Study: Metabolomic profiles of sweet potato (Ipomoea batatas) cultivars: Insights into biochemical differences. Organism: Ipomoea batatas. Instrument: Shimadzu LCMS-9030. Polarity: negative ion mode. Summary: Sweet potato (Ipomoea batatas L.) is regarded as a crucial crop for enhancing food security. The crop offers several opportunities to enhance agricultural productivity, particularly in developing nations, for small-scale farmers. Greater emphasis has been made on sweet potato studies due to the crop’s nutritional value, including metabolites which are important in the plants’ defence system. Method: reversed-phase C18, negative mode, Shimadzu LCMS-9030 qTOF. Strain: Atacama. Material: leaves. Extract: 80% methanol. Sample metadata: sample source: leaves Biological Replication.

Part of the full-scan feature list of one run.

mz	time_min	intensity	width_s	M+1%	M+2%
534.9528	0.68	1.9e3	8	-	-
441.0775	0.68	1.8e3	14	-	-
437.0022	0.68	1.5e3	12	-	-
500.8248	0.68	1.2e3	6	-	-
682.9588	0.68	1.2e3	7	-	-
254.0155	0.68	1.1e3	7	-	-
666.9803	0.68	1.1e3	4	-	-
130.9981	0.68	1.0e3	6	-	-
142.9981	0.69	1.8e3	8	-	-
588.8972	0.69	1.2e3	7	-	-
145.0138	0.69	3.5e3	10	-	-
462.8700	0.69	3.2e3	7	-	-
191.3639	0.69	1.9e3	5	-	-
484.8494	0.69	1.6e3	7	-	-
191.2918	0.69	1.6e3	7	-	-
281.0509	0.69	1.1e3	9	-	-
644.9883	0.69	1.1e3	7	-	-
620.7741	0.69	1.0e3	5	-	-
629.0123	0.69	1.1e3	3	-	-
368.8097	0.69	1.1e3	7	-	-
112.0116	0.70	2.3e3	9	-	-
101.0240	0.70	2.0e3	9	-	-
547.0385	0.70	1.7e3	9	-	-
598.7955	0.70	1.5e3	6	-	-
268.9381	0.70	1.2e3	5	-	-
446.8930	0.70	3.5e3	9	-	-
191.2232	0.70	1.3e3	5	-	-
191.4371	0.70	1.1e3	3	-	-
399.0306	0.70	1.8e3	11	-	-
730.8098	0.70	1.4e3	6	-	-
454.9775	0.70	1.1e3	10	-	-
362.9973	0.71	2.9e3	10	-	-
289.0261	0.71	1.8e3	1	-	-
328.9413	0.71	1.1e3	9	-	-
670.8809	0.71	1.1e3	8	-	-
400.9536	0.71	1.0e3	11	-	-
770.9342	0.71	9.8e2	6	-	-
578.9072	0.71	3.7e3	6	18	-
232.8836	0.71	2.0e3	10	-	-
714.8328	0.71	1.7e3	7	-	-
